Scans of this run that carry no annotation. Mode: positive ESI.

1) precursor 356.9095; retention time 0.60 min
90.9768	999
106.9508	55
122.9248	293
190.9123	44
206.8862	44
220.9349	714
288.9222	341

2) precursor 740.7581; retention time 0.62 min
91.8920	41
96.9220	232
98.9189	50
112.8960	999
114.8933	385
116.8913	47
150.0143	49
164.0295	67
165.9881	62
169.9861	41
180.0039	84
180.9046	44
185.9603	152
191.0409	230
192.9994	56
196.8787	59
201.9339	150
203.0536	97
207.0149	348
219.0273	58
222.9885	129

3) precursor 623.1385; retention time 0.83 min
199.0763	44
225.0551	101
243.0656	143
261.0767	56
269.0450	103
287.0555	422
305.0661	140
331.0445	999
332.0474	119
349.0559	92

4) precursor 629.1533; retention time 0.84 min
132.0661	48
160.0607	120
204.0248	64
293.0984	97
315.0803	138
337.0625	999
338.0661	112

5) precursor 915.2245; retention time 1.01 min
225.0550	86
243.0652	114
287.0553	389
305.0659	178
331.0446	999
332.0485	100
349.0556	102

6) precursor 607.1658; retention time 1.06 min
160.0607	168
293.0984	121
315.0669	462
315.0806	999
316.0676	138
316.0866	106

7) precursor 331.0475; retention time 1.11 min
56.9653	273
125.1078	109
128.0023	49
142.0180	69
144.0334	52
164.0232	88
181.0652	110
197.0607	45
199.0760	250
200.0237	50
201.0555	77
213.0546	46
217.0864	103
219.0661	44
225.0550	549
231.0655	68
243.0655	685
244.0692	57
261.0762	181
266.0817	88
269.0448	342
270.0485	47
287.0554	999
288.0588	104
305.0659	356
306.0697	53
310.0713	72
328.0824	48

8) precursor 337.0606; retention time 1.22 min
62.9822	41
91.8899	24
132.0035	154
138.0531	80
146.0193	39
164.0302	36
175.0460	62
178.0093	48
197.0775	26
203.0774	114
204.0248	255
215.0872	24
217.0567	79
221.0877	32
231.0559	37
233.0517	52
246.1255	25
247.0673	61
265.0649	64
267.0454	20
279.0569	124
289.0616	151
317.0564	500
318.0603	23
337.0629	999

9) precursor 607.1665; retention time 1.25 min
160.0607	115
182.0428	48
293.0984	126
315.0669	465
315.0807	999
316.0677	126
316.0862	139

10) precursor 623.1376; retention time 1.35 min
225.0550	130
243.0655	171
269.0446	95
287.0553	359
305.0662	162
331.0452	999
332.0484	127
349.0560	73

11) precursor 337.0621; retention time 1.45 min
62.9824	29
132.0037	120
138.0533	57
146.0193	38
160.0351	34
164.0299	32
175.0462	41
178.0092	21
203.0777	90
204.0248	247
215.0875	49
217.0567	57
221.0875	42
231.0562	46
233.0517	38
247.0668	84
261.0453	24
265.0657	23
267.0466	37
279.0565	118
289.0611	158
290.0636	19
317.0566	398
318.0601	54
337.0631	999

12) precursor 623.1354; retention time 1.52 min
225.0550	132
243.0658	162
261.0765	53
269.0439	69
287.0553	375
305.0659	188
331.0451	999
332.0488	107
349.0557	78

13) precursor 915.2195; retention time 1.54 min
102.0455	43
106.9302	41
177.8920	44
243.0654	144
269.0451	71
287.0555	371
288.0584	45
300.8707	43
305.0662	144
331.0449	999
332.0477	130
359.4422	44
432.2843	49
497.8825	50
623.1339	75
693.1531	51

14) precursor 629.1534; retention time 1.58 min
160.0607	141
204.0248	65
293.0983	99
315.0804	168
337.0626	999
338.0669	95

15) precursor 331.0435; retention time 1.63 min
56.9653	220
125.1078	113
130.0181	47
144.0336	60
164.0233	102
172.0286	54
181.0652	118
182.0343	50
199.0761	281
200.0236	82
201.0553	85
217.0865	101
219.0658	45
225.0550	615
226.0587	57
231.0657	80
243.0656	700
244.0690	71
245.0448	43
261.0760	195
266.0815	78
269.0448	313
287.0554	999
288.0586	97
305.0660	342
310.0716	64
328.0830	49
331.0468	391

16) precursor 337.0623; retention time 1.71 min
62.9823	31
103.9845	27
132.0038	146
135.8886	21
138.0532	60
146.0196	52
175.0460	52
178.0092	40
182.0437	22
197.0774	22
203.0772	132
204.0248	343
215.0875	20
217.0566	59
221.0882	31
231.0568	25
233.0515	72
247.0671	53
261.0465	29
265.0646	63
267.0466	62
276.9721	25
279.0563	204
289.0612	118
290.0666	21
317.0562	363
318.0602	63
337.0630	999

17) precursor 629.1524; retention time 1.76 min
132.0661	49
160.0606	147
204.0248	57
293.0982	69
315.0804	191
337.0626	999
338.0660	110

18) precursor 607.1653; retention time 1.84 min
132.0659	41
160.0607	101
293.0987	132
315.0667	404
315.0806	999
316.0676	161
316.0840	93

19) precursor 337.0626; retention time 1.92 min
62.9822	32
132.0037	123
138.0533	42
146.0194	62
160.0351	36
175.0463	58
178.0090	32
203.0773	105
204.0248	279
204.0805	15
215.0875	31
217.0564	33
221.0879	60
231.0558	17
233.0507	68
233.7549	15
247.0663	70
253.0878	16
261.0471	24
265.0653	59
266.0672	20
267.0459	59
279.0567	145
289.0617	90
311.0376	20
317.0564	326
318.0609	27
337.0629	999

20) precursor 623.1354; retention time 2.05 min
225.0549	110
243.0653	129
269.0450	80
287.0552	437
288.0594	42
305.0665	171
331.0451	999
332.0487	131
349.0558	74

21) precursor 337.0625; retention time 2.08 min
62.9822	27
132.0037	126
138.0533	66
146.0194	56
160.0344	24
164.0296	26
175.0459	77
178.0093	58
195.0249	23
197.0771	22
203.0775	144
204.0248	262
215.0873	40
217.0564	50
221.0880	59
231.0561	33
233.0516	71
235.0671	22
247.0672	73
261.0465	23
265.0657	60
267.0463	50
279.0567	186
280.0614	22
289.0614	113
317.0563	337
318.0605	53
337.0630	999

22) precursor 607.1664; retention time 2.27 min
132.0659	50
160.0605	105
182.0429	49
293.0985	110
315.0667	312
315.0804	999
316.0688	86
316.0837	126

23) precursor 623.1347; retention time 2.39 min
225.0550	101
243.0652	183
269.0453	71
287.0552	363
305.0662	119
331.0452	999
332.0479	128
349.0555	63

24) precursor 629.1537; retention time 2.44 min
160.0609	75
204.0247	61
279.0567	44
315.0799	187
337.0625	999
338.0659	108

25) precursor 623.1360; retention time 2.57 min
125.1081	41
225.0552	113
243.0651	203
261.0766	93
269.0444	72
287.0553	540
288.0583	53
293.1352	43
305.0652	135
330.8642	48
331.0451	999
332.0485	98

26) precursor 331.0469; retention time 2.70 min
56.9653	248
125.1081	105
130.0184	45
136.0399	40
144.0336	50
164.0235	81
172.0285	58
181.0649	122
182.0343	45
199.0759	259
200.0241	78
201.0558	51
217.0867	105
223.0401	42
225.0549	580
231.0660	63
243.0655	671
244.0695	66
261.0550	47
261.0760	150
266.0819	81
269.0448	341
287.0553	999
288.0584	93
305.0660	359
310.0717	57
328.0828	44
331.0478	391

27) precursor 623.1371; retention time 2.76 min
81.8728	40
175.1985	58
199.0760	56
225.0554	185
243.0655	130
269.0453	126
287.0555	334
305.0651	98
306.0689	59
326.2860	43
331.0453	999
332.0481	115
349.0555	117
355.9714	42
358.1384	46

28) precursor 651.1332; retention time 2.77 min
63.0694	50
91.8901	143
91.8926	50
169.8405	64
176.0356	52
184.0056	50
315.0803	999
316.0829	122
359.0454	400
483.8877	62
542.8739	54
643.3887	71

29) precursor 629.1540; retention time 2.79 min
204.0246	55
293.0984	41
315.0802	146
337.0624	999
338.0657	125

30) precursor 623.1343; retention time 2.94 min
98.1266	50
142.9972	52
193.9191	53
217.7865	61
225.0543	82
238.0815	58
243.0652	126
251.0361	64
269.0452	121
287.0559	271
305.0664	148
311.2807	54
331.0449	999
332.0483	152
402.7272	63
540.0482	56
567.9302	56

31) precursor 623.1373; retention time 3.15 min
54.0182	50
189.9260	63
225.0543	80
243.0655	184
269.0446	101
287.0558	257
305.0664	94
331.0451	999
402.3304	77
422.4210	75
436.6971	70
538.9043	92

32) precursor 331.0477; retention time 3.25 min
56.9653	294
77.8829	44
125.1079	99
142.0186	59
155.1069	47
164.0233	93
172.0289	65
181.0657	75
199.0760	274
201.0554	78
217.0868	82
225.0550	481
231.0657	117
243.0656	738
244.0698	86
261.0765	129
265.9741	43
266.0816	99
269.0448	322
269.8730	43
287.0552	999
288.0589	104
305.0656	347
306.0700	57
308.9007	42
310.0720	64
316.3398	48
328.0809	59

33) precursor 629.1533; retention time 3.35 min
204.0248	44
315.0803	178
337.0626	999
338.0661	112

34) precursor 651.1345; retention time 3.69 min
315.0803	999
316.0824	112
359.0449	381
360.0490	51

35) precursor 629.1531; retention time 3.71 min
204.0245	60
315.0803	162
337.0624	999
338.0665	113

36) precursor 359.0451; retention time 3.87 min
62.9822	74
75.9543	29
132.0037	94
132.9066	36
193.9145	43
199.9916	176
204.0247	116
243.3087	34
255.0335	73
257.0492	70
263.9388	39
269.0488	520
270.0528	55
287.0593	131
296.9772	35
298.0623	35
298.1132	40
301.0391	128
313.0378	36
339.0393	79
359.0448	999

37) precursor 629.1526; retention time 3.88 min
204.0249	59
315.0799	182
337.0627	999
338.0658	143

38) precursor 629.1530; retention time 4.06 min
204.0250	82
279.0570	43
315.0800	147
337.0624	999
338.0658	104

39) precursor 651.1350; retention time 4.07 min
133.1251	49
269.0499	64
312.7726	46
315.0803	999
316.0838	147
359.0462	309
360.0469	63

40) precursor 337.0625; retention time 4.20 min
62.9822	16
124.9971	11
132.0037	111
138.0530	42
146.0195	29
160.0350	41
164.0298	18
175.0458	41
178.0095	29
182.0432	13
190.0093	16
203.0775	102
204.0249	241
204.0806	10
205.0279	20
217.0565	38
221.0882	30
232.2800	12
233.0516	40
247.0669	48
261.0468	23
265.0642	15
279.0565	158
280.0593	14
317.0561	14
337.0627	999

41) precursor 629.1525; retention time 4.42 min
204.0245	58
315.0805	139
337.0626	999
338.0659	128

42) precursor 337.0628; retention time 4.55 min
50.0141	10
62.9822	30
72.0812	17
132.0037	137
138.0531	56
146.0194	40
160.0348	33
164.0294	23
175.0457	76
178.0092	41
190.0096	19
203.0772	101
204.0249	254
204.0807	21
205.0288	17
217.0565	68
221.0868	64
232.7832	14
233.0515	59
235.0669	18
247.0669	56
261.0458	29
265.0645	18
279.0566	208
292.2115	16
309.0531	15
328.2849	15
337.0626	999

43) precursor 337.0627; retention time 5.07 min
80.9481	45
91.8914	39
97.0652	28
97.8616	23
107.9419	27
108.8501	24
122.1274	24
132.0038	113
138.0530	54
146.0193	52
160.0344	38
166.1323	25
175.0460	76
178.0089	47
178.8897	23
183.8233	22
203.0776	101
204.0250	244
205.0284	26
217.0564	48
221.0882	52
233.0518	63
247.0674	82
279.0563	169
288.9353	25
320.9407	30
337.0627	999

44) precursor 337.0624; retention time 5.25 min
62.9822	34
80.9480	60
82.9450	51
105.0121	31
132.0036	125
138.0530	52
146.0189	32
174.0686	29
178.0089	52
203.0773	98
204.0250	274
216.1518	29
217.0563	43
221.0877	65
233.0516	47
247.0669	61
261.0470	35
279.0563	149
283.9039	32
290.8925	36
337.0625	999

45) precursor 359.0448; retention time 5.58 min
57.9395	64
62.9821	121
90.9769	183
93.0646	72
133.9353	86
199.9917	94
204.0249	140
226.0063	86
269.0490	364
287.0597	148
301.0389	122
359.0443	999

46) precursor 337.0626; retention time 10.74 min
86.9866	39
101.0899	43
109.1253	51
132.0036	74
138.0529	67
138.1525	44
146.0192	57
175.0460	98
178.0087	62
197.0772	116
203.0778	105
204.0250	264
215.0874	131
217.0572	50
218.8704	50
247.0670	98
267.0457	139
279.0565	156
311.8733	47
317.0566	59
337.0627	999

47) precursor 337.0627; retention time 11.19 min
54.0050	45
56.0412	40
62.9822	50
72.0638	44
90.0614	52
91.9653	46
101.0247	50
132.0035	85
138.0532	81
141.0546	52
146.0192	85
203.0776	52
204.0253	186
215.0874	98
221.0513	62
221.0882	68
233.0367	54
233.0515	90
247.0667	54
255.0950	50
279.0570	149
317.0554	66
335.2162	51
337.0625	999

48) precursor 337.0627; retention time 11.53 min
105.8605	57
125.8634	62
140.0418	57
193.0477	71
193.9242	55
197.0773	81
203.0773	106
204.0247	134
221.0870	71
267.0457	164
268.1772	61
270.0625	65
276.0576	58
279.0562	132
317.0560	67
330.7256	69
337.0623	999

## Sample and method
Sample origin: Rattus norvegicus
Acquired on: Q Exactive
Time: baseline
Sex: male
Data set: Nicotine Feeding Response Metabolomics
Tags: nicotine, untargetted metabolomics
